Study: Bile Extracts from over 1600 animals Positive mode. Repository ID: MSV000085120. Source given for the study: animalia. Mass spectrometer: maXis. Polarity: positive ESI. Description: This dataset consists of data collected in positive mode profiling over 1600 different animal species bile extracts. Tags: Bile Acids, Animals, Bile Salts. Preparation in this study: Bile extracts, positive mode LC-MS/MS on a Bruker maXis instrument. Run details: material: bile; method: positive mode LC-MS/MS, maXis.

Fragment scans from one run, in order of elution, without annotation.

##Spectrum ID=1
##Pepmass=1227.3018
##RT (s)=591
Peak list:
226.949 : 17, 294.940 : 5, 299.056 : 2, 356.075 : 3, 362.923 : 10,
420.895 : 2, 430.903 : 10, 559.512 : 5, 685.435 : 3, 686.426 : 5,
1225.000 : 3, 1225.078 : 4, 1225.299 : 74, 1227.304 : 100

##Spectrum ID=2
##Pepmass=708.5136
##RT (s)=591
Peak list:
158.965 : 22, 200.950 : 43, 226.943 : 20, 439.173 : 14, 439.205 : 22,
495.260 : 100, 496.250 : 28, 551.259 : 12, 551.323 : 69, 552.332 : 27,
607.389 : 67, 608.401 : 21, 663.462 : 38, 664.471 : 18

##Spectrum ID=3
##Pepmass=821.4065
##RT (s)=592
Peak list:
158.966 : 20, 162.046 : 8, 200.955 : 16, 216.925 : 8, 226.952 : 38,
276.889 : 8, 294.937 : 10, 362.914 : 8, 685.425 : 100, 686.317 : 9,
686.443 : 56, 687.446 : 13, 818.628 : 10, 819.650 : 8

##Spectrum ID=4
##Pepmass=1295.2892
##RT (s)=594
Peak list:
226.950 : 21, 285.040 : 24, 467.096 : 35, 541.119 : 100, 542.118 : 51,
543.107 : 25, 615.147 : 27, 729.152 : 34, 730.151 : 23, 1225.312 : 30,
1226.301 : 32, 1227.297 : 34, 1228.307 : 30, 1229.308 : 19

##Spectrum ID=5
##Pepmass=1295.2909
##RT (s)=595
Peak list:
359.059 : 17, 467.101 : 23, 541.125 : 100, 542.124 : 46, 543.117 : 28,
615.145 : 25, 729.142 : 26, 730.154 : 15, 731.147 : 18, 1225.311 : 23,
1226.318 : 32, 1227.304 : 28, 1228.316 : 18, 1229.310 : 16

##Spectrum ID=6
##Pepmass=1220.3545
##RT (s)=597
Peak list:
226.953 : 27, 299.063 : 51, 355.038 : 42, 355.068 : 96, 356.070 : 35,
359.026 : 41, 371.099 : 100, 372.097 : 41, 373.070 : 24, 373.095 : 29,
429.090 : 59, 430.091 : 40, 445.120 : 35, 446.120 : 29

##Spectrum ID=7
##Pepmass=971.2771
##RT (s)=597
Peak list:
158.965 : 20, 200.951 : 19, 226.952 : 100, 270.977 : 6, 362.928 : 25,
378.313 : 6, 430.911 : 31, 455.186 : 7, 464.201 : 6, 498.902 : 15,
529.013 : 6, 721.465 : 5, 898.735 : 6, 971.271 : 14

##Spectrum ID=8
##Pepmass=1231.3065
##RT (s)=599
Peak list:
226.951 : 10, 270.980 : 3, 430.902 : 3, 430.927 : 3, 498.899 : 4,
1226.140 : 5, 1226.314 : 30, 1227.094 : 6, 1227.304 : 86, 1227.985 : 4,
1228.304 : 100, 1229.087 : 6, 1229.307 : 93, 1231.297 : 20

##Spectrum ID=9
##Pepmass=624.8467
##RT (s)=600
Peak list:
158.963 : 19, 216.924 : 36, 218.916 : 10, 226.946 : 42, 350.949 : 5,
475.962 : 6, 477.989 : 4, 539.968 : 5, 540.012 : 16, 541.012 : 5,
558.021 : 10, 621.943 : 8, 622.027 : 100, 623.024 : 11

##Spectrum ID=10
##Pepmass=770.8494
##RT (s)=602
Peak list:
158.965 : 14, 184.077 : 3, 200.954 : 2, 226.952 : 100, 227.953 : 6,
228.949 : 2, 294.935 : 10, 362.854 : 3, 362.924 : 17, 430.862 : 2,
430.907 : 8

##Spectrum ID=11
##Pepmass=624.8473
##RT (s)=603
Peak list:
158.960 : 15, 200.957 : 10, 216.927 : 23, 218.923 : 10, 226.954 : 37,
331.949 : 6, 340.357 : 7, 393.972 : 10, 539.934 : 7, 540.007 : 27,
558.002 : 7, 621.957 : 18, 622.032 : 100, 623.032 : 23

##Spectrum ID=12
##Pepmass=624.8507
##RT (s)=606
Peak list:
158.963 : 10, 200.950 : 7, 216.923 : 22, 218.923 : 7, 226.953 : 39,
227.956 : 9, 340.359 : 7, 393.976 : 7, 477.988 : 5, 539.998 : 20,
540.044 : 6, 540.990 : 6, 622.027 : 100, 623.032 : 23

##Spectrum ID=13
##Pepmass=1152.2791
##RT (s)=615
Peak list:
162.061 : 6, 226.952 : 65, 270.977 : 10, 336.935 : 13, 352.893 : 7,
362.928 : 20, 406.945 : 7, 430.913 : 12, 472.905 : 21, 474.939 : 11,
540.891 : 16, 608.882 : 19, 676.850 : 7, 1152.289 : 100

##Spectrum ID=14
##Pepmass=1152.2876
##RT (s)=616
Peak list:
134.998 : 9, 226.951 : 34, 336.934 : 8, 362.920 : 15, 404.925 : 8,
430.903 : 9, 472.895 : 20, 498.898 : 10, 540.864 : 13, 566.893 : 9,
608.831 : 10, 608.867 : 11, 676.864 : 7, 1152.292 : 100

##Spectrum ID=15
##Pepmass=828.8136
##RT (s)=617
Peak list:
158.962 : 13, 200.953 : 13, 216.923 : 55, 218.925 : 21, 226.954 : 100,
270.974 : 10, 294.940 : 6, 352.893 : 13, 354.893 : 16, 362.926 : 13,
420.872 : 12, 430.922 : 9, 436.881 : 7, 488.867 : 7

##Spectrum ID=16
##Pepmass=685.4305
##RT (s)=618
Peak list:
158.963 : 6, 167.060 : 9, 200.957 : 12, 216.925 : 16, 226.952 : 17,
239.098 : 11, 299.068 : 7, 355.069 : 6, 359.025 : 9, 360.028 : 7,
618.528 : 10, 619.523 : 7, 683.569 : 8, 685.434 : 100

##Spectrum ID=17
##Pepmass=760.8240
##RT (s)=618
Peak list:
158.966 : 18, 184.071 : 36, 200.935 : 9, 200.954 : 23, 216.921 : 32,
218.921 : 21, 226.952 : 100, 228.952 : 8, 270.983 : 9, 352.862 : 9,
352.897 : 18, 404.917 : 7, 420.875 : 10, 422.886 : 9

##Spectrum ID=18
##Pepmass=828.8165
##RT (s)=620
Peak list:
158.964 : 25, 200.953 : 10, 216.923 : 38, 218.919 : 11, 226.953 : 100,
227.961 : 7, 336.924 : 11, 352.851 : 6, 352.899 : 16, 354.869 : 7,
362.925 : 17, 404.882 : 6, 420.877 : 13, 490.875 : 7

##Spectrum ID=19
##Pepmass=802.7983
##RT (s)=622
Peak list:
158.961 : 11, 184.074 : 8, 200.952 : 17, 216.928 : 5, 226.951 : 100,
256.970 : 5, 270.978 : 6, 294.930 : 10, 326.891 : 5, 336.917 : 5,
362.919 : 14, 392.878 : 5, 430.911 : 8, 800.582 : 5

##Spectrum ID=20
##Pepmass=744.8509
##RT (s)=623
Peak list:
135.004 : 16, 158.928 : 4, 158.966 : 5, 200.953 : 100, 216.932 : 5,
226.951 : 29, 268.955 : 3, 268.980 : 5, 270.973 : 25, 336.881 : 4,
336.922 : 24, 402.124 : 3, 404.911 : 4, 472.897 : 5

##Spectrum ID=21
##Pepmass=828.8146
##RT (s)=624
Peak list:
158.960 : 11, 200.947 : 14, 216.925 : 22, 218.916 : 9, 226.952 : 100,
270.981 : 13, 294.943 : 12, 336.927 : 14, 352.898 : 15, 362.923 : 17,
420.854 : 9, 420.887 : 8, 422.878 : 11, 430.916 : 8

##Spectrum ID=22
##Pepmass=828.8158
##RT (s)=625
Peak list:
158.963 : 15, 200.950 : 18, 216.924 : 25, 218.922 : 10, 226.950 : 100,
270.979 : 9, 294.939 : 12, 352.897 : 22, 362.910 : 7, 362.941 : 8,
404.905 : 6, 420.881 : 15, 422.885 : 9, 430.913 : 10

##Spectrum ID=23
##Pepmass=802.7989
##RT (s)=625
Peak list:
158.969 : 23, 200.952 : 27, 216.921 : 12, 226.822 : 6, 226.952 : 100,
227.953 : 8, 228.962 : 7, 255.969 : 7, 270.975 : 8, 336.930 : 11,
352.900 : 6, 362.928 : 17, 393.877 : 6, 430.916 : 9

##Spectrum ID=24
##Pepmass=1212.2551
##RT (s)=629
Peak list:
158.961 : 16, 162.048 : 10, 226.922 : 15, 226.953 : 100, 227.948 : 9,
336.918 : 9, 362.921 : 34, 379.920 : 9, 430.914 : 47, 498.903 : 19,
566.887 : 24, 666.850 : 9, 702.856 : 13, 1212.242 : 39

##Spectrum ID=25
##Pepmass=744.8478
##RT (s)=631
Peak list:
107.973 : 4, 135.002 : 16, 158.969 : 8, 200.952 : 100, 226.907 : 4,
226.949 : 27, 270.976 : 35, 271.017 : 5, 336.921 : 26, 339.986 : 4,
352.903 : 4, 362.935 : 5, 404.901 : 8, 406.964 : 7

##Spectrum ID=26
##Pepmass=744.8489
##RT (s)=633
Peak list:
135.004 : 20, 158.964 : 14, 184.064 : 5, 200.904 : 5, 200.951 : 100,
202.961 : 6, 216.924 : 5, 226.953 : 45, 270.975 : 33, 294.935 : 5,
336.925 : 26, 362.921 : 8, 404.841 : 7, 404.897 : 6

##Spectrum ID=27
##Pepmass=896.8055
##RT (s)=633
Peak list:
158.964 : 26, 200.953 : 26, 216.920 : 39, 218.919 : 9, 226.952 : 100,
294.935 : 16, 336.927 : 10, 352.896 : 25, 354.889 : 10, 404.915 : 10,
420.884 : 21, 422.888 : 8, 488.866 : 9, 556.845 : 11

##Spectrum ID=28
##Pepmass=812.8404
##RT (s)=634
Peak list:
158.965 : 16, 200.900 : 11, 200.952 : 100, 201.962 : 17, 218.923 : 8,
226.952 : 47, 264.267 : 10, 270.976 : 50, 294.937 : 11, 336.926 : 46,
362.934 : 9, 404.908 : 13, 406.906 : 8, 461.204 : 8

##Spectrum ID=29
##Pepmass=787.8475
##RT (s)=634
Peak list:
158.943 : 8, 158.963 : 24, 174.949 : 9, 176.066 : 8, 176.999 : 8,
184.069 : 12, 200.952 : 24, 226.950 : 100, 243.938 : 19, 269.988 : 9,
270.978 : 12, 310.931 : 9, 362.918 : 15, 378.919 : 10

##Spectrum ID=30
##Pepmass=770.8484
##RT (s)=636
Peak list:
158.964 : 15, 226.950 : 100, 227.958 : 3, 294.936 : 8, 362.926 : 16,
430.907 : 7

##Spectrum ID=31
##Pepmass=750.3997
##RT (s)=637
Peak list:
135.002 : 10, 158.968 : 5, 200.952 : 7, 216.923 : 8, 226.952 : 20,
270.977 : 5, 693.340 : 5, 709.235 : 6, 709.379 : 100, 710.383 : 36,
711.284 : 8, 711.374 : 39, 712.288 : 5, 712.371 : 18

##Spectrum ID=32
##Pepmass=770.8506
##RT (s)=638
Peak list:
158.964 : 22, 200.961 : 3, 216.927 : 2, 226.950 : 100, 227.955 : 7,
294.937 : 12, 362.925 : 19, 430.903 : 4, 432.991 : 2, 498.900 : 2

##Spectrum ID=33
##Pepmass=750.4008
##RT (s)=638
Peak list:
135.004 : 5, 158.963 : 8, 200.953 : 9, 226.948 : 11, 243.941 : 4,
270.981 : 4, 430.910 : 4, 709.157 : 4, 709.380 : 100, 710.381 : 46,
711.374 : 52, 712.309 : 6, 712.377 : 16, 750.396 : 7

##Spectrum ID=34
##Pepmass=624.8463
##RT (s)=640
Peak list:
158.966 : 24, 200.946 : 13, 216.915 : 25, 218.915 : 11, 226.915 : 6,
226.949 : 47, 290.928 : 7, 393.966 : 12, 477.988 : 12, 539.986 : 15,
557.984 : 9, 621.921 : 10, 622.032 : 100, 623.026 : 25

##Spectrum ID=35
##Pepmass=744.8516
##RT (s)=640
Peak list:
135.004 : 13, 158.963 : 12, 200.951 : 100, 216.930 : 10, 226.952 : 59,
227.959 : 10, 269.994 : 9, 270.977 : 53, 336.880 : 9, 336.921 : 69,
404.911 : 27, 406.949 : 14, 472.868 : 11, 472.899 : 21

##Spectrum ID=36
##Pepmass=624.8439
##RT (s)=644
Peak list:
158.962 : 10, 200.951 : 19, 216.922 : 28, 218.918 : 8, 226.952 : 32,
306.930 : 6, 455.987 : 8, 478.009 : 8, 539.971 : 11, 540.010 : 20,
621.900 : 8, 622.029 : 100, 622.966 : 7, 623.021 : 27

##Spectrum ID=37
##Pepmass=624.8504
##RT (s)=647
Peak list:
158.965 : 20, 200.954 : 14, 216.923 : 38, 218.912 : 10, 226.951 : 40,
311.300 : 5, 393.950 : 7, 476.002 : 6, 539.996 : 12, 541.011 : 8,
621.920 : 13, 622.029 : 100, 622.951 : 6, 623.032 : 21

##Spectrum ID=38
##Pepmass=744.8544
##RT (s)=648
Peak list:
135.003 : 15, 158.963 : 13, 200.952 : 100, 226.953 : 29, 268.981 : 5,
270.977 : 37, 336.922 : 47, 337.927 : 5, 338.958 : 5, 362.927 : 6,
404.917 : 24, 472.899 : 9, 474.932 : 11, 542.936 : 5

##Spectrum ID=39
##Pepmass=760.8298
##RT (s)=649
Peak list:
158.964 : 20, 184.073 : 34, 200.953 : 10, 216.925 : 42, 218.919 : 14,
226.954 : 100, 270.967 : 8, 294.923 : 6, 336.927 : 5, 352.899 : 12,
354.902 : 5, 362.918 : 10, 408.944 : 5, 758.631 : 5

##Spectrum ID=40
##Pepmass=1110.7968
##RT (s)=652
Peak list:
158.963 : 9, 226.908 : 7, 226.952 : 100, 294.936 : 19, 362.927 : 44,
430.911 : 67, 431.891 : 8, 498.866 : 11, 498.902 : 28, 566.897 : 31,
569.995 : 7, 634.869 : 13, 702.863 : 23, 770.852 : 15

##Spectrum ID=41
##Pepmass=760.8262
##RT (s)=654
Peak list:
124.997 : 7, 158.967 : 19, 184.071 : 43, 200.956 : 14, 216.922 : 32,
218.920 : 11, 226.906 : 6, 226.952 : 100, 270.970 : 7, 286.040 : 10,
336.936 : 11, 362.927 : 8, 692.588 : 6, 758.558 : 6

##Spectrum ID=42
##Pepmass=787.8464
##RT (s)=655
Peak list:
158.961 : 14, 174.952 : 9, 184.076 : 21, 200.956 : 14, 226.951 : 100,
243.937 : 15, 244.973 : 16, 270.975 : 8, 310.913 : 8, 312.043 : 8,
362.933 : 14, 380.938 : 11, 430.899 : 9, 447.914 : 9

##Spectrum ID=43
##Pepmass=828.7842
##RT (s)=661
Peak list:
158.966 : 26, 200.954 : 19, 216.920 : 22, 218.913 : 14, 226.950 : 100,
245.982 : 8, 294.947 : 10, 352.893 : 19, 362.921 : 17, 420.882 : 19,
422.892 : 8, 430.911 : 9, 434.870 : 7, 541.898 : 7

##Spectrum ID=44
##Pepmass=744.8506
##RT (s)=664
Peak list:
135.004 : 22, 136.007 : 5, 158.971 : 15, 184.075 : 7, 200.953 : 100,
201.950 : 9, 202.974 : 6, 226.953 : 34, 268.951 : 7, 270.976 : 58,
336.921 : 20, 362.924 : 6, 404.919 : 17, 540.892 : 5

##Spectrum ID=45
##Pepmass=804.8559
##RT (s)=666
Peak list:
158.964 : 20, 162.023 : 5, 226.882 : 8, 226.954 : 100, 227.958 : 6,
294.938 : 13, 362.877 : 7, 362.924 : 38, 430.865 : 8, 430.906 : 34,
437.187 : 5, 498.906 : 6, 532.843 : 6, 702.876 : 5

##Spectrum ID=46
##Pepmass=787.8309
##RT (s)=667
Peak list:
158.966 : 23, 184.070 : 10, 200.956 : 27, 226.950 : 100, 242.937 : 11,
243.938 : 21, 244.978 : 13, 294.933 : 8, 308.935 : 11, 336.928 : 12,
362.918 : 9, 380.934 : 7, 430.915 : 15, 447.878 : 7

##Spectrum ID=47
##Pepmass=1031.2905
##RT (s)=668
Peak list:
158.967 : 29, 226.951 : 100, 237.063 : 8, 238.080 : 17, 265.964 : 12,
294.938 : 11, 352.890 : 12, 420.840 : 11, 420.898 : 7, 421.903 : 8,
430.900 : 18, 437.176 : 7, 490.857 : 8, 498.903 : 12

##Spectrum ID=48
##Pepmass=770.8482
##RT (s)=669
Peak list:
158.964 : 19, 226.951 : 100, 294.938 : 10, 362.873 : 2, 362.922 : 14,
430.908 : 6

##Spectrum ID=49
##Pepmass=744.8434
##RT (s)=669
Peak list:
134.020 : 5, 135.005 : 16, 136.007 : 5, 158.969 : 8, 200.953 : 100,
226.919 : 8, 226.951 : 45, 265.965 : 7, 270.974 : 31, 271.959 : 5,
336.916 : 15, 362.920 : 11, 404.911 : 7, 446.912 : 5

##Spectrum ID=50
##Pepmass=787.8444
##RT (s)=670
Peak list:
135.004 : 9, 158.966 : 27, 176.069 : 10, 184.073 : 17, 200.952 : 22,
226.950 : 100, 243.938 : 13, 309.156 : 8, 310.922 : 13, 311.932 : 11,
362.915 : 11, 404.920 : 9, 430.915 : 14, 447.871 : 8

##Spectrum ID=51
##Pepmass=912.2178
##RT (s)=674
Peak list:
158.966 : 7, 226.955 : 46, 270.944 : 5, 270.986 : 5, 298.016 : 5,
356.072 : 5, 361.019 : 4, 362.917 : 8, 363.916 : 6, 364.914 : 4,
404.920 : 5, 430.921 : 16, 431.067 : 8, 912.216 : 100

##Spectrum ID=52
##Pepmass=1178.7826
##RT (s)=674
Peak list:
226.952 : 100, 362.896 : 27, 362.929 : 48, 363.922 : 22, 430.914 : 100,
431.911 : 10, 498.900 : 38, 566.881 : 37, 567.898 : 12, 634.881 : 30,
702.868 : 36, 770.855 : 23, 838.855 : 17, 906.830 : 10

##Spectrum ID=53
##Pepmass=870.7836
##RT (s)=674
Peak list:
134.026 : 4, 158.967 : 17, 200.959 : 5, 226.954 : 100, 227.950 : 4,
228.959 : 4, 270.965 : 7, 294.916 : 5, 336.916 : 4, 362.917 : 16,
363.922 : 7, 430.910 : 22, 431.902 : 6, 498.876 : 6

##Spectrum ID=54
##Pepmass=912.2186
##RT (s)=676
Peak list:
135.003 : 4, 200.955 : 4, 225.044 : 5, 226.952 : 18, 239.092 : 5,
299.057 : 6, 300.072 : 4, 355.071 : 5, 356.064 : 4, 360.019 : 4,
361.028 : 4, 430.923 : 4, 431.091 : 4, 912.217 : 100

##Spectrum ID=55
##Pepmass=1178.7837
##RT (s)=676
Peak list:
158.959 : 15, 226.948 : 46, 227.959 : 10, 294.943 : 14, 362.872 : 12,
362.922 : 29, 430.915 : 100, 431.895 : 11, 498.897 : 58, 566.880 : 49,
634.870 : 28, 702.859 : 22, 770.857 : 17, 906.826 : 9

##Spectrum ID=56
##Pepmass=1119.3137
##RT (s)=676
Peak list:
226.954 : 52, 336.932 : 8, 355.066 : 18, 356.069 : 7, 357.054 : 9,
359.024 : 10, 361.016 : 11, 362.906 : 9, 362.932 : 18, 371.105 : 11,
429.077 : 8, 446.135 : 7, 780.562 : 13, 1119.310 : 100

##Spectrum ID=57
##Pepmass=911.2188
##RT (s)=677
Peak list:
225.045 : 4, 226.950 : 16, 239.094 : 8, 240.099 : 5, 299.059 : 4,
355.065 : 6, 357.073 : 4, 359.030 : 7, 360.022 : 4, 362.924 : 5,
429.083 : 5, 430.082 : 5, 431.093 : 5, 911.217 : 100

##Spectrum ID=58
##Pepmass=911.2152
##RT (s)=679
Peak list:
167.058 : 5, 225.042 : 5, 226.951 : 19, 239.093 : 9, 299.060 : 5,
300.064 : 4, 355.066 : 6, 357.063 : 4, 359.030 : 5, 362.923 : 4,
429.083 : 5, 430.091 : 3, 430.912 : 5, 911.215 : 100

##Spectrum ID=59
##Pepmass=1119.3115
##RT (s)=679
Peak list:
226.949 : 28, 299.056 : 7, 355.066 : 16, 356.069 : 13, 357.068 : 14,
359.027 : 6, 362.933 : 7, 371.094 : 7, 372.103 : 7, 373.088 : 5,
429.054 : 8, 430.896 : 7, 498.894 : 9, 1119.315 : 100

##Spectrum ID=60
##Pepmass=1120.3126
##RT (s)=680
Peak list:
223.061 : 3, 226.952 : 21, 299.052 : 4, 300.059 : 4, 355.071 : 7,
357.052 : 4, 359.028 : 4, 362.923 : 5, 371.108 : 5, 430.096 : 3,
430.925 : 5, 498.876 : 5, 1052.356 : 5, 1120.310 : 100

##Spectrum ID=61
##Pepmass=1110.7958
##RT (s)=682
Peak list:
158.963 : 8, 226.952 : 80, 294.935 : 22, 355.066 : 9, 359.022 : 10,
362.924 : 63, 430.913 : 100, 498.897 : 49, 566.826 : 8, 566.897 : 36,
567.894 : 8, 634.882 : 18, 702.862 : 16, 770.851 : 9

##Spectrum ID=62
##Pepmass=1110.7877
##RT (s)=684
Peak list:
226.953 : 91, 227.949 : 7, 294.946 : 10, 355.069 : 13, 362.924 : 59,
430.875 : 31, 430.914 : 100, 431.913 : 11, 432.943 : 10, 498.891 : 32,
566.894 : 31, 634.875 : 23, 702.866 : 26, 770.820 : 9

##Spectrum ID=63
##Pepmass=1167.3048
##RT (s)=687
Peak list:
158.967 : 15, 176.991 : 8, 226.949 : 58, 237.078 : 8, 239.069 : 9,
362.917 : 21, 420.882 : 10, 430.861 : 9, 430.915 : 28, 488.870 : 9,
498.908 : 8, 1165.111 : 10, 1165.306 : 100, 1167.289 : 91

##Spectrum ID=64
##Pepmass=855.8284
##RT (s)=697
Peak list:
135.001 : 9, 158.963 : 9, 200.945 : 7, 226.951 : 100, 243.876 : 7,
243.944 : 27, 294.950 : 8, 311.008 : 10, 312.020 : 10, 362.874 : 9,
362.924 : 10, 379.929 : 7, 430.872 : 7, 447.903 : 8

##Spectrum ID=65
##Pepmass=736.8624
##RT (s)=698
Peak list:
158.965 : 23, 200.945 : 5, 226.951 : 100, 227.955 : 4, 244.958 : 3,
265.940 : 3, 270.971 : 10, 294.925 : 7, 350.259 : 3, 362.872 : 7,
362.919 : 21, 430.913 : 15, 447.912 : 3, 498.902 : 3

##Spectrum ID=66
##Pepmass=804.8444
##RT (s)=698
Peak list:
158.970 : 12, 200.959 : 6, 226.909 : 13, 226.950 : 100, 228.949 : 7,
294.940 : 13, 358.940 : 6, 362.929 : 37, 394.889 : 7, 430.920 : 26,
566.895 : 6, 634.898 : 6, 670.596 : 8, 770.858 : 6

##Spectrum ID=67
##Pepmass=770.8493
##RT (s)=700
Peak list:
158.964 : 19, 226.951 : 100, 227.953 : 3, 294.942 : 7, 362.926 : 16,
430.908 : 6

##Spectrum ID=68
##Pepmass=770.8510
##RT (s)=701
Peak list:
158.963 : 17, 226.951 : 100, 227.950 : 4, 294.938 : 8, 362.925 : 10,
430.916 : 9

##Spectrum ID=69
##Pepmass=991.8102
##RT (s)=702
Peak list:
158.965 : 12, 226.951 : 100, 294.944 : 14, 312.043 : 6, 362.879 : 7,
362.932 : 33, 430.913 : 34, 447.907 : 10, 472.869 : 6, 498.898 : 9,
514.883 : 7, 566.862 : 9, 583.887 : 7, 702.816 : 7

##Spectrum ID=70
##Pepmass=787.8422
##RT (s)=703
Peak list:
158.963 : 37, 174.951 : 6, 184.077 : 6, 200.954 : 19, 226.915 : 14,
226.952 : 100, 243.941 : 11, 244.971 : 6, 294.933 : 11, 312.049 : 12,
315.005 : 7, 362.922 : 7, 430.911 : 6, 566.887 : 6

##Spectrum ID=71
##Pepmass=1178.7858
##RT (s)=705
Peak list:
226.952 : 75, 294.942 : 17, 362.873 : 10, 362.925 : 47, 430.917 : 100,
498.908 : 49, 499.907 : 10, 566.891 : 32, 634.820 : 16, 634.870 : 31,
702.837 : 19, 770.805 : 15, 770.856 : 25, 838.863 : 15

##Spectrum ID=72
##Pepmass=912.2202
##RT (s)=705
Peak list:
158.967 : 10, 200.952 : 12, 225.049 : 7, 226.951 : 60, 227.956 : 6,
239.091 : 12, 241.078 : 9, 298.021 : 8, 301.053 : 7, 362.927 : 7,
430.883 : 8, 430.918 : 14, 431.074 : 6, 912.223 : 100

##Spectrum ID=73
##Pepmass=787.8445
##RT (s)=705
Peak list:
134.020 : 13, 158.968 : 9, 175.034 : 11, 176.051 : 6, 184.079 : 7,
226.953 : 100, 243.943 : 19, 270.972 : 7, 294.946 : 8, 311.909 : 6,
312.033 : 9, 362.932 : 10, 363.934 : 7, 430.906 : 10

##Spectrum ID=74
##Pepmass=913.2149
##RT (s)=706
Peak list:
158.968 : 23, 200.952 : 19, 226.949 : 60, 294.936 : 17, 336.904 : 10,
362.896 : 12, 362.941 : 10, 404.927 : 8, 430.907 : 11, 498.893 : 8,
566.906 : 11, 780.546 : 8, 911.217 : 100, 913.210 : 95

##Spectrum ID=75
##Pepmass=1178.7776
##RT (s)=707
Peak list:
158.965 : 11, 226.951 : 83, 270.982 : 12, 362.920 : 46, 430.910 : 100,
498.881 : 32, 499.897 : 9, 566.887 : 45, 634.874 : 46, 702.862 : 29,
770.860 : 29, 771.865 : 9, 838.799 : 9, 838.844 : 12

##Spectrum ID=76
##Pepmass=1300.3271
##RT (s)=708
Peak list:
158.959 : 6, 226.951 : 25, 299.073 : 7, 355.055 : 14, 357.052 : 9,
362.925 : 13, 371.089 : 8, 372.112 : 7, 429.051 : 6, 429.086 : 7,
430.911 : 15, 445.113 : 8, 906.807 : 7, 1300.329 : 100

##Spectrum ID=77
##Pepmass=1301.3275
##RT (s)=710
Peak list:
226.950 : 6, 355.070 : 7, 356.074 : 4, 357.029 : 3, 357.062 : 4,
359.028 : 5, 372.099 : 5, 373.093 : 7, 429.100 : 6, 430.093 : 3,
431.080 : 4, 445.119 : 4, 1299.329 : 68, 1301.343 : 100

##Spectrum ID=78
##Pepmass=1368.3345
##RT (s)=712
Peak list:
359.055 : 45, 433.065 : 16, 467.107 : 30, 468.106 : 17, 541.122 : 100,
542.118 : 56, 543.112 : 32, 615.144 : 30, 803.180 : 22, 1299.318 : 16,
1300.260 : 16, 1300.338 : 36, 1301.339 : 20, 1302.349 : 16

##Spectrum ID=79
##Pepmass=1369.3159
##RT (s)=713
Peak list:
226.953 : 16, 359.054 : 31, 467.106 : 34, 541.117 : 100, 542.128 : 54,
543.106 : 28, 615.143 : 27, 617.137 : 16, 803.176 : 23, 1299.336 : 17,
1300.326 : 35, 1301.336 : 26, 1302.330 : 16, 1303.306 : 16

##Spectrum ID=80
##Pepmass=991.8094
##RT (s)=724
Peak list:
135.003 : 9, 158.962 : 14, 200.951 : 9, 226.952 : 100, 243.946 : 12,
270.968 : 8, 312.028 : 10, 362.916 : 26, 379.914 : 18, 430.913 : 27,
447.889 : 14, 448.943 : 10, 515.868 : 8, 582.876 : 13

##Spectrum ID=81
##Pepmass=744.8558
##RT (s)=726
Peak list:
135.008 : 8, 158.960 : 18, 200.952 : 100, 216.922 : 10, 226.953 : 60,
270.984 : 28, 336.923 : 54, 362.929 : 8, 404.911 : 29, 406.957 : 14,
430.910 : 11, 447.907 : 9, 472.872 : 9, 472.908 : 23

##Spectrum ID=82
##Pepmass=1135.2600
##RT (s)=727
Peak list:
158.936 : 7, 158.966 : 22, 200.954 : 9, 226.953 : 100, 270.986 : 7,
284.994 : 6, 294.934 : 15, 352.904 : 8, 362.925 : 25, 420.895 : 12,
430.916 : 14, 489.892 : 7, 807.542 : 7, 1135.256 : 72

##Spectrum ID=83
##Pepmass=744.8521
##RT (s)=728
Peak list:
184.075 : 13, 200.955 : 100, 216.919 : 7, 226.917 : 6, 226.954 : 30,
270.977 : 28, 336.921 : 61, 337.953 : 6, 387.870 : 5, 404.918 : 17,
406.919 : 7, 472.905 : 10, 545.095 : 7, 603.543 : 6

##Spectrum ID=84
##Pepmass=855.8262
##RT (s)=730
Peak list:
158.965 : 33, 174.954 : 11, 200.954 : 16, 226.954 : 100, 242.938 : 16,
243.940 : 29, 244.985 : 10, 270.973 : 9, 294.939 : 17, 310.919 : 24,
336.913 : 10, 378.910 : 25, 430.898 : 11, 446.894 : 12

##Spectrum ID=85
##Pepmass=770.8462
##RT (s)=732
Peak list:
158.965 : 18, 184.075 : 10, 200.953 : 3, 216.920 : 3, 226.879 : 3,
226.951 : 100, 227.958 : 3, 228.954 : 2, 294.936 : 5, 362.925 : 21,
430.910 : 10, 498.896 : 2

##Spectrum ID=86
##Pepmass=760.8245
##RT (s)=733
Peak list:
158.966 : 28, 184.073 : 67, 200.951 : 13, 216.922 : 31, 218.920 : 16,
226.952 : 100, 336.925 : 11, 352.900 : 14, 354.888 : 8, 362.929 : 14,
404.914 : 7, 420.883 : 11, 430.908 : 5, 472.892 : 7

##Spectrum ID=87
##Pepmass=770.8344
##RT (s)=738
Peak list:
158.959 : 14, 184.074 : 5, 200.952 : 4, 226.947 : 100, 227.947 : 2,
294.932 : 7, 362.919 : 13, 430.890 : 7

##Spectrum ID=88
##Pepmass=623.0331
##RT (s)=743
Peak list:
269.933 : 9, 289.948 : 8, 331.950 : 9, 351.952 : 14, 393.968 : 27,
413.969 : 16, 415.974 : 22, 455.983 : 21, 475.992 : 21, 477.989 : 37,
540.004 : 100, 540.990 : 14, 558.012 : 35, 623.032 : 94

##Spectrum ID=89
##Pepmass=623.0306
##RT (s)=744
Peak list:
289.942 : 8, 329.953 : 11, 331.961 : 14, 393.971 : 19, 413.976 : 11,
415.974 : 15, 455.988 : 25, 475.992 : 19, 477.989 : 34, 478.984 : 8,
540.005 : 100, 540.997 : 12, 558.021 : 29, 623.029 : 84

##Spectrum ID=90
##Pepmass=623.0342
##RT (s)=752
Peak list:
289.944 : 11, 290.930 : 7, 331.955 : 18, 393.970 : 22, 413.973 : 19,
415.971 : 16, 455.986 : 24, 457.984 : 8, 475.996 : 26, 477.992 : 41,
540.006 : 100, 541.004 : 15, 558.020 : 33, 623.030 : 90

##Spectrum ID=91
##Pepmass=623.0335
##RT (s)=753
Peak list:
289.938 : 8, 331.955 : 11, 351.961 : 11, 393.970 : 20, 413.977 : 13,
415.974 : 12, 455.986 : 21, 475.995 : 21, 477.992 : 43, 478.988 : 7,
540.007 : 100, 541.011 : 12, 558.018 : 27, 623.033 : 90
